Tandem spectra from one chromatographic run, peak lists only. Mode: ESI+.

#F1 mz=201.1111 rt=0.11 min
101.0990 -- 47
111.1161 -- 281
129.0976 -- 1000
147.1406 -- 78
153.1038 -- 11
155.0858 -- 36
157.1139 -- 34
158.0996 -- 11
165.1540 -- 31
169.0408 -- 184
173.1411 -- 43
183.1302 -- 942

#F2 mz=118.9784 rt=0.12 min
75.0421 -- 17
86.9733 -- 109
89.0728 -- 1000
90.0224 -- 37
102.0738 -- 19
104.1043 -- 14
105.0949 -- 48

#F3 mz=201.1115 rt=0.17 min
101.1309 -- 46
111.1271 -- 294
129.0722 -- 1000
147.1160 -- 76
153.1151 -- 17
155.0234 -- 39
157.0167 -- 25
159.1992 -- 10
165.1562 -- 27
169.0146 -- 184
170.9994 -- 11
173.0510 -- 53
183.0765 -- 948

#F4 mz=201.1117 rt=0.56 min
111.0898 -- 316
129.1012 -- 1000
147.0842 -- 68
153.1329 -- 26
155.0014 -- 40
157.0010 -- 24
159.1316 -- 12
165.1345 -- 22
169.0237 -- 183
171.1924 -- 13
173.0089 -- 45
183.1382 -- 969
186.9635 -- 10

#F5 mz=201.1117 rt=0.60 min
101.0939 -- 31
111.1313 -- 294
129.1006 -- 1000
147.0880 -- 76
155.0054 -- 37
157.0400 -- 23
159.1626 -- 14
165.1502 -- 23
169.0266 -- 176
171.0085 -- 10
173.0652 -- 42
183.1151 -- 931

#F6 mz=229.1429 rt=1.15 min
71.0913 -- 18
111.0996 -- 64
129.1016 -- 359
141.1328 -- 42
147.0998 -- 423
183.0745 -- 18
185.0093 -- 10
193.1386 -- 126
196.9973 -- 22
201.1141 -- 11
211.1716 -- 1000

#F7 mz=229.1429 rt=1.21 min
83.1198 -- 53
101.1128 -- 22
111.1064 -- 72
129.1016 -- 385
141.1534 -- 38
147.0865 -- 417
183.0882 -- 16
185.1549 -- 12
193.0804 -- 110
196.9724 -- 19
201.1528 -- 12
211.1170 -- 1000

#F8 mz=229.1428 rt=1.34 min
111.0760 -- 76
129.1032 -- 384
147.0729 -- 427
183.0414 -- 17
193.1091 -- 117
196.9903 -- 25
201.0638 -- 13
211.1238 -- 1000
212.0008 -- 11

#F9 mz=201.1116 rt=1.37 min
101.1290 -- 45
111.0949 -- 286
129.1025 -- 975
147.0895 -- 69
153.1219 -- 24
155.1011 -- 29
157.0737 -- 18
165.1369 -- 26
169.0310 -- 154
173.1626 -- 31
183.1383 -- 1000

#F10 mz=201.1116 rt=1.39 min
101.1413 -- 44
111.1088 -- 314
129.0961 -- 1000
147.0904 -- 82
153.1779 -- 19
155.0145 -- 33
157.0280 -- 19
159.1855 -- 12
165.1835 -- 17
169.0173 -- 123
173.0560 -- 32
183.0931 -- 987

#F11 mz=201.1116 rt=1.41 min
101.1224 -- 42
111.0992 -- 268
129.0703 -- 989
147.0591 -- 70
153.1049 -- 22
155.0612 -- 31
157.0370 -- 19
159.1336 -- 14
165.1114 -- 20
169.0009 -- 161
173.0368 -- 29
183.0988 -- 1000

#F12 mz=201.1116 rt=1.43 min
101.0800 -- 42
111.0974 -- 296
129.0800 -- 942
147.0494 -- 66
153.1075 -- 21
154.9684 -- 29
157.0244 -- 20
165.1649 -- 21
169.0016 -- 107
173.0444 -- 26
183.0834 -- 1000
187.0625 -- 10

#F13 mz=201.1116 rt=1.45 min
111.1241 -- 282
129.1068 -- 951
141.1131 -- 10
147.0569 -- 79
153.0603 -- 18
155.0270 -- 62
157.0898 -- 25
159.1757 -- 12
165.0933 -- 17
169.0322 -- 133
171.0327 -- 15
173.0714 -- 27
183.1404 -- 1000
183.9287 -- 12

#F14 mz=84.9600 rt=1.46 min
55.0992 -- 122
57.0840 -- 1000
58.1815 -- 34
59.0418 -- 105
67.0741 -- 639

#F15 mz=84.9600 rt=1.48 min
55.0971 -- 65
57.1237 -- 1000
58.2085 -- 25
59.1305 -- 51
67.1250 -- 116
71.0907 -- 114
74.1607 -- 32

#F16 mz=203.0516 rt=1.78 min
80.9944 -- 164
83.0551 -- 262
99.0692 -- 37
104.9551 -- 28
135.1191 -- 49
143.0478 -- 1000
171.0466 -- 27
185.1623 -- 153

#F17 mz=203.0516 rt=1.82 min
83.0555 -- 55
105.9432 -- 14
131.1066 -- 11
143.0861 -- 1000
159.1150 -- 22
185.0860 -- 170

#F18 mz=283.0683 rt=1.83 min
141.0412 -- 70
152.9391 -- 414
153.9449 -- 15
157.1153 -- 23
164.9761 -- 28
214.8650 -- 163
217.1374 -- 151
219.1472 -- 129
222.8744 -- 73
224.9810 -- 95
237.1447 -- 32
239.0685 -- 1000
240.1329 -- 24
244.9430 -- 55
246.8852 -- 81
251.1285 -- 12
253.2024 -- 12
265.1558 -- 30

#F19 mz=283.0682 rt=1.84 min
141.0007 -- 78
152.9821 -- 434
157.1936 -- 45
165.0503 -- 12
207.1141 -- 13
214.8375 -- 97
217.2051 -- 201
218.0048 -- 18
219.0844 -- 116
220.1341 -- 16
223.0083 -- 83
224.9923 -- 76
237.0023 -- 36
239.1060 -- 1000
240.0435 -- 49
245.0500 -- 43
246.9693 -- 103
251.1393 -- 24
265.2091 -- 48

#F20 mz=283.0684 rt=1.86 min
139.1322 -- 21
141.0261 -- 41
152.9621 -- 409
153.9314 -- 22
165.1099 -- 13
201.0860 -- 12
202.1546 -- 12
207.1017 -- 17
214.8948 -- 93
217.1060 -- 121
218.1362 -- 15
219.2210 -- 112
220.1380 -- 12
222.9233 -- 58
224.9400 -- 117
225.9571 -- 12
237.0481 -- 14
239.0882 -- 1000
240.1734 -- 65
244.8872 -- 98
247.0378 -- 88
251.1570 -- 19
253.1564 -- 18
265.1252 -- 62

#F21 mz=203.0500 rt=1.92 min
62.9445 -- 28
83.0139 -- 121
114.0017 -- 56
130.0002 -- 37
143.0227 -- 1000
144.0402 -- 99
166.9106 -- 18
175.1389 -- 29
185.0287 -- 428
187.1356 -- 85

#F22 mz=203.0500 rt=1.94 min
83.0349 -- 102
113.0538 -- 311
131.0875 -- 79
143.0585 -- 1000
146.0461 -- 34
158.1975 -- 93
185.0938 -- 877
186.0582 -- 38

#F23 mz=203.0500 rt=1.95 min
83.0800 -- 23
88.0849 -- 461
100.0881 -- 14
113.1201 -- 85
115.1142 -- 74
116.1396 -- 652
132.0184 -- 57
143.1086 -- 477
145.1112 -- 24
158.1940 -- 1000
172.1531 -- 400
174.9014 -- 39
185.0804 -- 201
186.1468 -- 42

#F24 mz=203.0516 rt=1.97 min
88.0741 -- 323
100.1238 -- 62
113.0263 -- 31
115.1281 -- 209
116.0881 -- 605
125.0981 -- 17
132.1643 -- 25
133.0815 -- 439
143.1295 -- 122
144.0327 -- 11
158.1270 -- 592
159.0348 -- 19
172.1055 -- 1000
175.1004 -- 35
185.0984 -- 116
186.1262 -- 21

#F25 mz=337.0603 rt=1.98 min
132.0598 -- 77
138.0777 -- 60
146.0538 -- 46
160.0688 -- 39
175.0873 -- 229
178.0236 -- 45
189.0266 -- 16
190.1169 -- 17
203.0870 -- 1000
204.0231 -- 739
205.0886 -- 13
213.1674 -- 30
217.0715 -- 647
221.0861 -- 118
229.1824 -- 13
231.1320 -- 16
233.0775 -- 230
235.1293 -- 30
247.1019 -- 937
248.0974 -- 13
261.0960 -- 20
275.0889 -- 70
277.0777 -- 25
278.0986 -- 27
279.1284 -- 603
280.1003 -- 12
291.1115 -- 147
293.1450 -- 104
319.1157 -- 24

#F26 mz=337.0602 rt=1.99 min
132.0954 -- 88
138.1282 -- 77
146.0924 -- 51
160.1058 -- 35
175.1287 -- 232
178.1031 -- 34
187.1049 -- 15
189.1477 -- 16
190.1536 -- 16
191.2128 -- 15
203.1327 -- 1000
204.0725 -- 734
205.2186 -- 22
213.0698 -- 26
217.1294 -- 668
218.1722 -- 12
221.1414 -- 111
229.1813 -- 13
233.1192 -- 221
235.1093 -- 36
247.1700 -- 950
248.1177 -- 21
261.1552 -- 15
275.1701 -- 64
277.1825 -- 24
278.2261 -- 26
279.1840 -- 659
280.1736 -- 14
291.1649 -- 122
293.1778 -- 114
319.2318 -- 25

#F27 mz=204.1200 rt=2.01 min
60.0624 -- 128
85.0583 -- 1000
144.1558 -- 65
145.0544 -- 883

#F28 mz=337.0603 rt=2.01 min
132.0373 -- 82
138.0967 -- 82
146.0147 -- 49
160.0637 -- 37
175.0431 -- 233
176.0835 -- 15
178.0185 -- 37
189.0690 -- 21
190.0548 -- 14
191.0731 -- 12
203.0687 -- 1000
204.0173 -- 782
204.9904 -- 38
213.1513 -- 22
217.0612 -- 725
218.0830 -- 31
221.0839 -- 130
229.1496 -- 12
231.1271 -- 11
233.0569 -- 184
234.0569 -- 13
235.0725 -- 33
247.1109 -- 976
248.0959 -- 49
261.0912 -- 22
275.1298 -- 71
277.1206 -- 40
278.1484 -- 28
279.0957 -- 600
280.0703 -- 38
291.0933 -- 138
292.2238 -- 12
293.1483 -- 111
319.0773 -- 20

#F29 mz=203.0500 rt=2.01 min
70.0840 -- 84
84.1171 -- 12
87.0956 -- 19
100.0930 -- 365
113.0893 -- 30
115.1011 -- 168
116.1401 -- 326
125.1293 -- 331
126.0943 -- 170
128.1620 -- 88
133.1113 -- 520
141.1732 -- 19
143.0784 -- 514
144.0224 -- 26
146.0371 -- 23
157.1833 -- 11
158.1896 -- 598
159.1977 -- 93
160.0902 -- 26
167.1777 -- 44
171.0558 -- 76
172.1824 -- 1000
172.8909 -- 12
175.1224 -- 198
185.0890 -- 800
186.0734 -- 124

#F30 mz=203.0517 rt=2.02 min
71.0944 -- 18
72.0740 -- 24
100.0920 -- 375
114.1114 -- 106
115.0812 -- 185
116.0617 -- 673
121.1117 -- 18
125.1591 -- 112
126.1573 -- 210
143.0222 -- 1000
158.1600 -- 688
159.1598 -- 34
160.0041 -- 25
161.1346 -- 32
165.1250 -- 18
168.1446 -- 15
171.0173 -- 20
172.1928 -- 699
173.0788 -- 52
174.9954 -- 27
185.0988 -- 639
186.1248 -- 32

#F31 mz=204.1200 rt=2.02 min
60.0487 -- 123
85.0549 -- 1000
144.0940 -- 75
145.0913 -- 851

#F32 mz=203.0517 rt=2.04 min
70.0457 -- 50
71.0478 -- 20
83.1131 -- 53
100.1362 -- 219
113.0348 -- 70
116.1389 -- 229
125.0428 -- 24
126.0720 -- 59
128.0204 -- 78
129.1140 -- 16
143.0816 -- 1000
150.0875 -- 21
157.0558 -- 71
158.1492 -- 398
159.1328 -- 51
161.0564 -- 28
172.2224 -- 880
185.1078 -- 539
186.1842 -- 60

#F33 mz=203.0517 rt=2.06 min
63.0924 -- 48
71.0910 -- 100
83.0763 -- 37
113.1138 -- 186
115.1081 -- 72
119.0395 -- 54
125.1290 -- 68
126.0280 -- 37
132.0353 -- 23
143.0398 -- 1000
146.1190 -- 23
158.1497 -- 477
159.0988 -- 25
172.1327 -- 465
174.9654 -- 43
185.0810 -- 502

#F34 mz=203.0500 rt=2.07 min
88.1199 -- 257
116.1113 -- 504
126.0444 -- 346
129.0415 -- 56
143.1047 -- 1000
145.9830 -- 36
157.1854 -- 17
158.0760 -- 437
159.0478 -- 115
171.0870 -- 68
172.1935 -- 512
175.1476 -- 25
185.0512 -- 761
199.1031 -- 17

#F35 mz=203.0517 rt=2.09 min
81.0434 -- 127
100.1290 -- 393
113.1061 -- 116
116.0958 -- 337
128.0687 -- 23
130.0387 -- 58
133.1375 -- 169
139.1367 -- 69
143.0626 -- 1000
171.0072 -- 102
172.1703 -- 503
185.0359 -- 600
187.9616 -- 27

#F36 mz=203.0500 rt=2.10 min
80.9985 -- 38
88.1123 -- 68
102.0854 -- 15
113.0800 -- 69
116.0679 -- 627
118.0901 -- 40
125.1671 -- 32
142.9863 -- 1000
147.0415 -- 114
157.1673 -- 18
158.1573 -- 450
172.1256 -- 734
174.9231 -- 33
185.0461 -- 635
186.0675 -- 100

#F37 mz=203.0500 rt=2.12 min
83.1047 -- 78
100.1261 -- 307
113.0293 -- 13
116.1348 -- 163
118.0046 -- 25
125.1569 -- 71
127.1668 -- 39
133.1764 -- 67
134.1273 -- 34
143.1024 -- 1000
157.1344 -- 63
158.0883 -- 704
160.0668 -- 136
164.8602 -- 43
172.1464 -- 480
185.0504 -- 807
186.0331 -- 119

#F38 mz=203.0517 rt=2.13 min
70.0854 -- 86
83.0498 -- 252
88.1204 -- 111
100.1338 -- 341
105.1206 -- 41
113.0297 -- 145
119.1244 -- 133
126.1315 -- 126
132.0769 -- 58
139.0119 -- 24
143.1346 -- 1000
158.1351 -- 511
159.1185 -- 36
160.0962 -- 79
172.1517 -- 812
175.0919 -- 304
185.0786 -- 762

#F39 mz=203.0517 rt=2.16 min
83.0296 -- 36
107.1004 -- 53
112.1022 -- 41
115.1060 -- 237
128.8422 -- 104
133.1297 -- 287
143.1259 -- 976
158.1221 -- 545
159.1798 -- 134
160.0922 -- 29
175.2183 -- 256
185.2023 -- 1000
186.0876 -- 685

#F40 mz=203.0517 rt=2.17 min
82.9684 -- 57
109.0069 -- 57
113.0771 -- 80
114.1128 -- 20
116.0968 -- 202
117.1386 -- 19
125.1343 -- 35
133.0949 -- 215
143.0762 -- 1000
146.1738 -- 75
150.0977 -- 56
157.0031 -- 23
159.1258 -- 116
160.1506 -- 79
172.1505 -- 662
173.1115 -- 16
175.1446 -- 98
185.0905 -- 551

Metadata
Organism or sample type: Homo sapiens
Instrument: LTQ Orbitrap Velos (Thermo Scientific)
Preparation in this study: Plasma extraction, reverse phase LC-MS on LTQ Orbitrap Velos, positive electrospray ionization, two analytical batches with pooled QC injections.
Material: maternal plasma
Study: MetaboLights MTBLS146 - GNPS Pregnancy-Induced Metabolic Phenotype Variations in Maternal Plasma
